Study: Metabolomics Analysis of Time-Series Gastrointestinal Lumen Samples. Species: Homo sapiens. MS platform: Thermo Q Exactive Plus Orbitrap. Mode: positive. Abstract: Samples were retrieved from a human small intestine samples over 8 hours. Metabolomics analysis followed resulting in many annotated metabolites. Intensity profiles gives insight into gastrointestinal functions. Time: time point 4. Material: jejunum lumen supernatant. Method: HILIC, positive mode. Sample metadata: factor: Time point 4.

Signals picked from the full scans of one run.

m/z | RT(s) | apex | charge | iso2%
446.2910 | 384 | 5.2e5 | 1 | -
846.4895 | 384 | 2.8e5 | - | -
546.3300 | 385 | 7.6e5 | 1 | -
509.3598 | 385 | 6.7e5 | - | -
263.1033 | 385 | 3.9e5 | - | -
500.2880 | 385 | 3.7e5 | 1 | -
734.3993 | 385 | 3.2e5 | - | -
137.0462 | 386 | 1.9e6 | 1 | -
144.9825 | 386 | 1.7e6 | - | -
83.0605 | 386 | 1.6e6 | 1 | -
269.0888 | 386 | 9.9e5 | 1 | -
459.2535 | 386 | 3.5e5 | - | -
61.0400 | 386 | 2.7e5 | - | -
165.1027 | 386 | 2.2e5 | - | -
60.0560 | 386 | 5.6e5 | - | -
519.3113 | 386 | 5.5e5 | - | -
60.0448 | 387 | 6.7e5 | - | -
781.2715 | 387 | 5.6e5 | 1 | -
342.2398 | 387 | 4.3e5 | - | -
521.0941 | 387 | 3.5e5 | 1 | -
326.1467 | 387 | 2.7e5 | - | -
118.0654 | 388 | 2.5e6 | - | -
524.2550 | 388 | 3.7e5 | 1 | -
195.1233 | 388 | 2.9e5 | - | -
83.0606 | 388 | 1.4e6 | - | -
464.2842 | 388 | 1.1e6 | 1 | -
482.2949 | 388 | 6.2e5 | 1 | -
728.4532 | 388 | 6.0e5 | 1 | -
441.2243 | 388 | 4.5e5 | 1 | -
214.0365 | 388 | 3.5e5 | - | -
516.3004 | 388 | 3.3e5 | 1 | -
500.3053 | 388 | 3.1e5 | - | -
517.3322 | 388 | 2.5e5 | - | -
564.3030 | 389 | 7.9e5 | 1 | -
387.2024 | 389 | 4.0e5 | - | -
495.3805 | 389 | 3.4e5 | 1 | -
414.1769 | 389 | 3.1e5 | - | -
519.2448 | 389 | 3.0e5 | - | -
214.0857 | 389 | 2.4e6 | - | -
111.0920 | 389 | 1.3e6 | - | -
207.1387 | 389 | 1.2e6 | 1 | -
541.2269 | 389 | 3.6e5 | - | -
115.1233 | 389 | 3.2e5 | - | -
445.3030 | 389 | 2.8e5 | 1 | -
765.3360 | 389 | 2.5e5 | 1 | -
509.3602 | 389 | 4.4e5 | - | -
350.2086 | 389 | 3.8e5 | - | -
114.0916 | 389 | 3.7e5 | - | -
464.3021 | 389 | 3.1e5 | 1 | -
570.3222 | 389 | 3.0e5 | - | -
151.0970 | 389 | 2.8e5 | - | -
531.3111 | 389 | 2.6e5 | 1 | -
222.1132 | 390 | 3.6e5 | - | -
481.3287 | 390 | 2.4e5 | 1 | -
144.9826 | 390 | 1.5e6 | - | -
83.0606 | 390 | 1.5e6 | - | -
218.1394 | 390 | 7.5e5 | 1 | -
214.0746 | 390 | 4.5e5 | - | -
214.1463 | 391 | 6.0e5 | - | -
111.0920 | 391 | 1.2e6 | - | -
113.1076 | 391 | 8.0e5 | - | -
297.1277 | 391 | 3.6e5 | 1 | -
88.1123 | 392 | 6.2e5 | - | -
232.0974 | 392 | 2.9e5 | - | -
146.1180 | 392 | 2.3e5 | - | -
489.1855 | 392 | 3.0e5 | 1 | -
475.1935 | 392 | 3.0e5 | 1 | -
464.1929 | 393 | 7.6e5 | 1 | -
502.3250 | 393 | 3.6e5 | 1 | -
369.1191 | 393 | 3.2e5 | - | -
177.0551 | 393 | 2.4e5 | - | -
212.0926 | 393 | 9.7e5 | 1 | -
548.2973 | 393 | 3.3e5 | - | -
224.1287 | 393 | 3.2e5 | - | -
80.0497 | 393 | 2.5e5 | - | -
654.2317 | 393 | 2.3e5 | 1 | -
336.1386 | 394 | 1.8e6 | 1 | 4
118.0865 | 394 | 1.5e6 | - | -
765.3365 | 394 | 2.5e5 | 1 | -
146.9807 | 394 | 7.3e5 | - | -
182.0818 | 394 | 5.3e5 | - | -
214.1497 | 394 | 5.2e5 | - | -
431.3853 | 394 | 3.4e5 | 1 | -
524.3008 | 394 | 2.9e5 | - | -
458.2913 | 394 | 2.4e5 | - | -
343.2642 | 395 | 5.5e5 | 1 | -
261.0914 | 395 | 3.0e5 | - | -
214.0712 | 395 | 2.6e5 | - | -
304.1666 | 395 | 2.5e6 | 1 | -
83.0606 | 395 | 1.3e6 | - | -
342.2399 | 395 | 4.4e5 | 1 | -
437.2044 | 395 | 4.0e5 | - | -
459.1864 | 395 | 3.3e5 | - | -
462.1987 | 395 | 2.5e5 | - | -
102.1280 | 396 | 8.0e5 | - | -
113.1076 | 396 | 1.0e6 | - | -
522.2846 | 396 | 2.6e5 | - | -
248.0926 | 397 | 5.6e5 | 1 | -
589.3002 | 397 | 3.2e5 | - | -
584.3451 | 397 | 9.6e5 | 1 | -
498.2845 | 397 | 3.7e5 | - | -
144.1023 | 398 | 2.5e5 | - | -
258.1096 | 398 | 2.2e5 | - | -
576.3408 | 398 | 2.1e6 | 1 | 6
630.4231 | 398 | 7.3e5 | 1 | -
544.3067 | 398 | 5.3e5 | 1 | -
634.3942 | 398 | 2.7e5 | - | -
601.3366 | 398 | 7.0e5 | 1 | -
583.3259 | 398 | 5.7e5 | - | -
598.3232 | 398 | 5.5e5 | - | -
476.1927 | 398 | 2.9e5 | 1 | -
114.0917 | 399 | 4.0e5 | - | -
168.1024 | 399 | 2.5e5 | - | -
145.1340 | 399 | 8.9e5 | - | -
88.1123 | 399 | 5.4e5 | - | -
599.3222 | 399 | 4.5e5 | 1 | -
581.3103 | 399 | 3.8e5 | - | -
77.0388 | 400 | 1.6e6 | - | -
83.0606 | 400 | 1.2e6 | - | -
252.0347 | 400 | 5.5e5 | - | -
333.1930 | 400 | 2.4e5 | - | -
665.3790 | 400 | 1.9e6 | 1 | 9
442.2672 | 400 | 1.4e6 | 1 | -
328.2241 | 401 | 6.6e5 | 1 | -
891.3325 | 401 | 5.6e5 | 1 | 23
194.0820 | 401 | 3.9e5 | - | -
471.3301 | 401 | 3.4e5 | - | -
619.2870 | 401 | 3.3e5 | - | -
597.3053 | 401 | 1.1e6 | - | -
579.2946 | 401 | 7.8e5 | 1 | -
214.0353 | 401 | 4.5e5 | - | -
573.3052 | 402 | 1.5e6 | 1 | -
555.2945 | 402 | 1.3e6 | 1 | -
237.0878 | 402 | 6.2e5 | 1 | -
95.0494 | 402 | 4.3e5 | - | -
413.2770 | 402 | 1.3e6 | 1 | -
316.2240 | 402 | 1.2e6 | 1 | -
542.2911 | 402 | 6.2e5 | 1 | -
336.1928 | 402 | 5.0e5 | - | -
595.2877 | 402 | 4.3e5 | 1 | -
150.1130 | 402 | 3.8e5 | - | -
214.1023 | 403 | 9.6e5 | - | -
406.1144 | 403 | 6.2e5 | 1 | -
435.2590 | 403 | 5.8e5 | 1 | -
374.2772 | 403 | 2.3e5 | - | -
75.1000 | 404 | 4.6e5 | - | -
434.1458 | 404 | 2.2e5 | - | -
118.0654 | 404 | 2.5e6 | - | -
88.1123 | 404 | 6.2e5 | - | -
438.2610 | 404 | 5.9e5 | 1 | -
230.1870 | 405 | 5.2e5 | 1 | -
254.1619 | 405 | 1.3e6 | 1 | -
171.1133 | 405 | 2.3e5 | - | -
102.1280 | 406 | 8.8e5 | - | -
88.0760 | 406 | 2.4e6 | - | -
261.0590 | 406 | 3.0e5 | - | -
496.3278 | 406 | 9.6e5 | 1 | -
329.1505 | 407 | 1.5e6 | 1 | -
122.0967 | 407 | 7.0e5 | - | -
88.1123 | 407 | 6.2e5 | - | -
214.1456 | 407 | 5.3e5 | - | -
515.3164 | 407 | 2.3e5 | - | -
118.0654 | 408 | 2.4e6 | - | -
450.1772 | 408 | 7.9e5 | 1 | -
100.1123 | 408 | 2.9e5 | - | -
253.1530 | 408 | 4.7e5 | - | -
275.2087 | 408 | 4.2e5 | - | -
263.1434 | 408 | 3.6e5 | - | -
289.2243 | 408 | 3.3e5 | - | -
160.1337 | 408 | 3.0e5 | - | -
146.1656 | 408 | 2.3e5 | - | -
504.2088 | 409 | 3.5e5 | 1 | -
368.1615 | 410 | 5.1e5 | 1 | -
111.0920 | 410 | 2.4e6 | - | -
214.0807 | 410 | 1.1e6 | - | -
257.2271 | 410 | 3.0e5 | - | -
100.1123 | 410 | 3.1e5 | - | -
139.1234 | 411 | 1.5e6 | - | -
284.1349 | 411 | 8.7e5 | - | -
511.3756 | 411 | 8.6e5 | 1 | -
414.1768 | 411 | 5.8e5 | - | -
556.3494 | 411 | 5.3e5 | - | -
275.1247 | 411 | 3.9e5 | - | -
495.3806 | 411 | 3.2e5 | 1 | -
257.1140 | 411 | 2.9e5 | - | -
532.2405 | 411 | 2.9e5 | 1 | -
516.2750 | 411 | 2.7e5 | - | -
354.1194 | 411 | 1.4e6 | 1 | -
513.3008 | 411 | 1.3e6 | 1 | -
399.1773 | 411 | 9.8e5 | 1 | -
102.1280 | 411 | 9.4e5 | - | -
256.1035 | 411 | 5.3e5 | - | -
354.1395 | 411 | 3.8e5 | - | -
369.1191 | 411 | 3.5e5 | - | -
177.0551 | 411 | 3.2e5 | - | -
528.3183 | 411 | 2.9e5 | 1 | -
413.1565 | 411 | 2.5e5 | - | -
88.0759 | 412 | 2.3e6 | - | -
162.0554 | 412 | 1.5e6 | 1 | -
302.2083 | 412 | 7.7e5 | 1 | -
